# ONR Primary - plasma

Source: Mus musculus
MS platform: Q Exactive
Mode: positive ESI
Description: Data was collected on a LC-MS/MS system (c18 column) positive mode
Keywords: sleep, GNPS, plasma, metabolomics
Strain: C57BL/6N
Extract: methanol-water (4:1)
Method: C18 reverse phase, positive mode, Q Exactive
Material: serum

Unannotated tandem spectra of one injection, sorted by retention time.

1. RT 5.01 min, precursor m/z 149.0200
149.0233 | 1000; 121.0285 | 250; 65.0389 | 52; 123.9644 | 45; 124.9677 | 39; 122.0192 | 36; 86.0259 | 25; 64.9275 | 17; 86.0065 | 15; 110.0836 | 15

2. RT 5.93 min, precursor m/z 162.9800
100.0243 | 1000; 121.9578 | 643; 82.0139 | 316; 118.0349 | 313; 123.0403 | 293; 139.9817 | 135; 80.9313 | 128; 140.9726 | 120; 139.9688 | 114; 140.0298 | 106

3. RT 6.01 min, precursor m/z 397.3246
379.3140 | 1000; 397.3249 | 299; 380.3162 | 199; 360.0163 | 50; 177.9613 | 48; 259.1620 | 46; 225.1474 | 44; 108.0065 | 38

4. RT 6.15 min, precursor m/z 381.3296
381.3298 | 1000; 145.0424 | 195; 129.0481 | 104; 80.9482 | 98; 327.0068 | 60; 168.2033 | 56; 55.9411 | 56; 61.9897 | 48

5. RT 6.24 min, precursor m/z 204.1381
113.9637 | 1000; 131.9743 | 306; 204.1384 | 285; 154.9902 | 258; 121.9578 | 133; 72.9374 | 64; 139.9823 | 27; 90.9477 | 25; 139.9683 | 21; 145.9897 | 20

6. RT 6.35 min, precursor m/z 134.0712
90.0008 | 1000; 134.0712 | 896; 71.0294 | 816; 91.0008 | 552; 99.0059 | 406; 94.0452 | 288; 113.0166 | 239; 119.9569 | 153; 89.0021 | 147; 81.9958 | 126

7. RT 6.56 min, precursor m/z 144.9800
121.9661 | 1000; 62.9295 | 224; 144.9821 | 150; 103.9555 | 139; 122.0192 | 41; 131.9617 | 20; 81.0145 | 17; 135.9818 | 17; 80.9395 | 12; 122.9696 | 12

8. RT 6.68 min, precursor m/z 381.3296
381.3293 | 1000; 129.0479 | 179; 145.0428 | 172; 70.0490 | 37; 342.2646 | 36; 206.7609 | 34; 150.9582 | 32; 330.0107 | 31; 56.0447 | 25

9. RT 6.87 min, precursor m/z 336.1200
336.1205 | 1000; 84.9597 | 272; 248.8513 | 145; 271.8680 | 90; 266.8590 | 33; 219.1707 | 22

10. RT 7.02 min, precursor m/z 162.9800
121.9578 | 1000; 100.0243 | 995; 123.0403 | 281; 82.0139 | 276; 118.0350 | 250; 80.9314 | 135; 122.0714 | 120; 139.9684 | 118; 123.0798 | 115; 140.9730 | 110

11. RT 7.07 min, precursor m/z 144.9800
121.9661 | 1000; 62.9295 | 197; 103.9555 | 159; 144.9821 | 139; 131.9617 | 23; 135.9817 | 15; 122.0191 | 14; 122.9698 | 12

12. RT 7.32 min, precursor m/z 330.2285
171.0139 | 1000; 239.1134 | 308; 153.0031 | 182; 194.0297 | 180; 266.8716 | 147; 155.0191 | 85; 242.9069 | 64; 307.2091 | 56; 223.1164 | 55; 172.0130 | 54

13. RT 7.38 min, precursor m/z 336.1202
336.1200 | 1000; 248.8509 | 262; 84.9597 | 229; 271.8686 | 54; 266.8614 | 50; 218.8691 | 45; 294.8873 | 40; 230.8408 | 37; 80.9482 | 35; 160.8154 | 35

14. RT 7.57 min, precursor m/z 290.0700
267.0582 | 1000; 290.0739 | 469; 265.0430 | 139; 80.9481 | 132; 163.0182 | 103; 125.9974 | 80; 236.0040 | 75; 197.1206 | 70; 214.2657 | 67; 94.8633 | 59

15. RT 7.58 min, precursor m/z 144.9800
121.9661 | 1000; 62.9294 | 226; 103.9555 | 182; 144.9821 | 134; 131.9617 | 30; 135.9817 | 14; 122.9698 | 13

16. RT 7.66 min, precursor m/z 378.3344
378.3345 | 1000; 337.1259 | 120; 80.9482 | 60; 97.9191 | 37; 234.2044 | 37; 82.9453 | 36; 93.1300 | 34; 304.3389 | 33; 146.0130 | 29

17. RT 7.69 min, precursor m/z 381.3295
381.3298 | 1000; 145.0428 | 177; 129.0473 | 168; 365.2979 | 48; 363.3185 | 36; 339.3305 | 21; 161.0956 | 19; 269.0828 | 19; 194.8460 | 19; 64.8842 | 18

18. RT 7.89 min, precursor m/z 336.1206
336.1208 | 1000; 84.9597 | 131; 248.8520 | 108; 218.8679 | 48; 230.2366 | 30; 331.3963 | 30; 328.7702 | 28; 69.9442 | 24

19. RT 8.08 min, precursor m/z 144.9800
121.9661 | 1000; 62.9294 | 217; 103.9555 | 203; 144.9821 | 130; 131.9616 | 33; 135.9818 | 13; 122.9698 | 11; 80.9394 | 10

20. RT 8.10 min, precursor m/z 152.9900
88.0043 | 1000; 111.0202 | 792; 89.0020 | 716; 112.0179 | 609; 97.0095 | 303; 98.0072 | 245; 111.9683 | 203; 115.9640 | 176; 100.0143 | 140; 133.9745 | 111

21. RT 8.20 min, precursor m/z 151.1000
88.0043 | 1000; 111.0202 | 968; 87.0041 | 723; 110.0200 | 322; 97.0095 | 313; 113.9636 | 202; 77.9989 | 194; 115.9640 | 150; 138.9799 | 93; 133.9745 | 91

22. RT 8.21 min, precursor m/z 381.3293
381.3294 | 1000; 145.0427 | 223; 129.0475 | 144; 253.2648 | 39; 312.0884 | 35; 164.1617 | 34; 89.1024 | 33; 80.9481 | 33

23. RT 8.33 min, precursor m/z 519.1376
299.0616 | 1000; 167.0555 | 492; 91.0575 | 236; 149.0449 | 190; 344.9766 | 184; 281.0502 | 135; 73.0471 | 133; 300.0612 | 130; 283.0291 | 100; 239.0950 | 71

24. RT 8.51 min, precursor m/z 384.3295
384.3289 | 1000; 80.9479 | 163; 92.0524 | 103; 337.8937 | 33; 81.0699 | 25; 260.2415 | 23; 88.0044 | 21

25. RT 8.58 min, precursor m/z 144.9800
121.9661 | 1000; 62.9295 | 212; 103.9556 | 208; 144.9821 | 131; 131.9617 | 35; 122.9697 | 14; 135.9818 | 12

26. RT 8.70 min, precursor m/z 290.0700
267.0583 | 1000; 265.0430 | 278; 121.9662 | 234; 125.9980 | 86; 163.0181 | 86; 166.9699 | 64; 91.9167 | 55; 151.1229 | 52; 62.9296 | 51; 247.0330 | 45

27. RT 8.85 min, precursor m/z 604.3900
177.1273 | 1000; 263.1646 | 636; 207.1015 | 528; 87.0441 | 424; 219.1372 | 102; 368.3444 | 75; 163.0752 | 71; 80.9480 | 70; 121.0648 | 62; 193.8602 | 56

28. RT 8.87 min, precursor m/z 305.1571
305.1566 | 1000; 91.0543 | 575; 212.2371 | 166; 58.0655 | 76; 164.0403 | 42

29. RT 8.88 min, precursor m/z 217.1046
217.1047 | 1000; 153.9370 | 446; 135.9264 | 340; 176.9529 | 183; 151.9392 | 91; 133.9288 | 70; 174.9559 | 45; 171.9473 | 39; 152.9390 | 37; 94.8999 | 35

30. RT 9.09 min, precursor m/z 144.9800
121.9661 | 1000; 103.9555 | 216; 62.9295 | 210; 144.9821 | 125; 131.9617 | 38; 122.9697 | 11; 135.9819 | 11

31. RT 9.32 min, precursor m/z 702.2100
355.0701 | 1000; 91.0574 | 930; 299.0613 | 767; 285.0094 | 662; 73.0471 | 655; 359.0287 | 624; 223.0639 | 565; 225.0430 | 421; 167.0555 | 319; 371.1014 | 275

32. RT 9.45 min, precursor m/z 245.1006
245.0993 | 1000; 163.0976 | 269; 180.9555 | 108; 203.0935 | 92; 116.9517 | 91; 137.1193 | 71; 149.0728 | 64; 53.9586 | 54

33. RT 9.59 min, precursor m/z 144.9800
121.9662 | 1000; 62.9295 | 236; 103.9556 | 193; 144.9822 | 139; 131.9617 | 32; 135.9819 | 12; 122.9699 | 11

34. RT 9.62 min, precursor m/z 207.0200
115.9642 | 1000; 133.9747 | 219; 156.9909 | 196; 184.0016 | 99; 165.9911 | 61; 207.0177 | 51; 116.9724 | 46; 165.1138 | 33; 129.9797 | 24; 142.9750 | 20

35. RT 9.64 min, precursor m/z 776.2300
355.0701 | 1000; 299.0613 | 820; 91.0575 | 785; 285.0093 | 611; 73.0471 | 576; 359.0289 | 522; 223.0639 | 323; 225.0430 | 323; 167.0556 | 285; 371.1013 | 240

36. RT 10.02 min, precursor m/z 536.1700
299.0614 | 1000; 167.0555 | 367; 149.0450 | 188; 91.0575 | 175; 73.0471 | 133; 344.9769 | 119; 281.0508 | 119; 239.0951 | 105; 300.0621 | 103; 415.0364 | 92

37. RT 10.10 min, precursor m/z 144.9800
121.9662 | 1000; 62.9295 | 245; 103.9557 | 201; 144.9822 | 150; 131.9618 | 33; 122.9700 | 14; 135.9819 | 13; 80.9396 | 11

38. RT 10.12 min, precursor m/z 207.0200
115.9642 | 1000; 133.9748 | 219; 156.9909 | 191; 184.0016 | 94; 165.9912 | 64; 207.0177 | 49; 116.9726 | 41; 129.9799 | 24; 142.9750 | 20; 138.9800 | 17

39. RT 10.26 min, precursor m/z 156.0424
156.0422 | 1000; 115.9641 | 722; 74.9378 | 193; 91.0008 | 172; 133.9746 | 161; 130.0631 | 148; 74.0968 | 131; 114.0167 | 124; 100.0059 | 107; 73.9539 | 96

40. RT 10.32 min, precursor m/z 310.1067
310.1069 | 1000; 282.0761 | 320; 238.0867 | 317; 117.9596 | 147; 229.0237 | 30; 247.0431 | 30; 73.0096 | 30; 64.0852 | 27; 69.0321 | 24; 66.0820 | 22

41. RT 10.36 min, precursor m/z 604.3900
177.1276 | 1000; 263.1638 | 500; 207.1015 | 474; 87.0442 | 370; 115.9641 | 133; 121.0648 | 72; 163.0762 | 48; 235.8692 | 32; 84.0410 | 32; 59.0496 | 26

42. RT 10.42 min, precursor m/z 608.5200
237.1125 | 1000; 209.1173 | 926; 293.1747 | 211; 418.8932 | 54; 153.0544 | 51; 414.8452 | 48; 302.7407 | 43; 315.8408 | 40; 178.0264 | 40; 196.9395 | 38

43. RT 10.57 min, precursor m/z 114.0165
90.0008 | 1000; 69.0453 | 969; 74.0966 | 889; 72.0812 | 757; 83.9808 | 709; 72.0775 | 688; 83.0858 | 680; 69.0702 | 635; 81.9731 | 614

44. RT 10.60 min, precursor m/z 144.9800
121.9661 | 1000; 62.9295 | 204; 103.9556 | 196; 144.9821 | 144; 131.9617 | 29; 135.9818 | 13; 122.9699 | 12

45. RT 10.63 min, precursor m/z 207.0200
115.9641 | 1000; 133.9746 | 222; 156.9908 | 196; 184.0016 | 99; 165.9910 | 67; 207.0175 | 58; 116.9725 | 40; 129.9798 | 27; 142.9749 | 23; 138.9799 | 23

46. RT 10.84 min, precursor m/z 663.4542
495.2668 | 1000; 439.2037 | 618; 551.3294 | 541; 383.1405 | 417; 327.0771 | 239; 57.0704 | 224; 607.3958 | 182; 496.2747 | 51; 663.4583 | 38; 440.2041 | 37

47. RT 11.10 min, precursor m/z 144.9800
121.9661 | 1000; 62.9295 | 204; 103.9556 | 194; 144.9821 | 149; 131.9617 | 29; 122.9699 | 13; 135.9818 | 13

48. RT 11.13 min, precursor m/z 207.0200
115.9641 | 1000; 133.9746 | 217; 156.9908 | 191; 184.0015 | 99; 165.9910 | 71; 207.0175 | 52; 116.9724 | 48; 129.9799 | 23; 138.9801 | 18; 142.9749 | 16

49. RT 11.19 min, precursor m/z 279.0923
279.0928 | 1000; 204.0437 | 212; 219.0567 | 118; 214.9965 | 69; 238.0121 | 68; 275.8515 | 55; 53.0163 | 48

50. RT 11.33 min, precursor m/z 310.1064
310.1069 | 1000; 238.0859 | 337; 282.0755 | 320; 117.9593 | 140; 135.9699 | 56; 245.9689 | 52; 268.9820 | 35; 247.0443 | 32; 85.9184 | 29

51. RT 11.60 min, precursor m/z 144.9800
121.9661 | 1000; 62.9294 | 235; 103.9556 | 214; 144.9821 | 137; 131.9616 | 34; 122.9697 | 13; 135.9817 | 12

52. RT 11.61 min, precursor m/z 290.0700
267.0586 | 1000; 290.0739 | 434; 265.0435 | 101; 125.9976 | 89; 163.0181 | 87; 121.9660 | 75; 244.9045 | 63; 267.9216 | 60; 115.9643 | 55; 52.0434 | 39

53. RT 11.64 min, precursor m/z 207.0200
115.9641 | 1000; 133.9747 | 197; 156.9908 | 187; 184.0015 | 99; 165.9910 | 52; 207.0174 | 49; 116.9723 | 44; 129.9798 | 28; 138.9801 | 22; 142.9750 | 15

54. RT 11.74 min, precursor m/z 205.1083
113.9637 | 1000; 131.9743 | 302; 154.9903 | 254; 205.1086 | 125; 163.0978 | 84; 72.9374 | 80; 164.0816 | 57; 164.0933 | 26; 127.9793 | 25; 90.9477 | 24

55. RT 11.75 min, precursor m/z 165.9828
124.0870 | 1000; 125.0709 | 166; 142.9669 | 121; 125.0820 | 92; 83.0605 | 77; 149.0713 | 62; 148.0868 | 56; 123.0917 | 30; 125.0904 | 24; 165.9829 | 22

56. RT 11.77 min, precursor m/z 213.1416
191.0237 | 1000; 213.1415 | 287; 162.9927 | 248; 145.0427 | 107; 190.9875 | 87; 129.0478 | 73; 148.9771 | 69; 195.1311 | 66; 186.0085 | 54; 109.0760 | 51
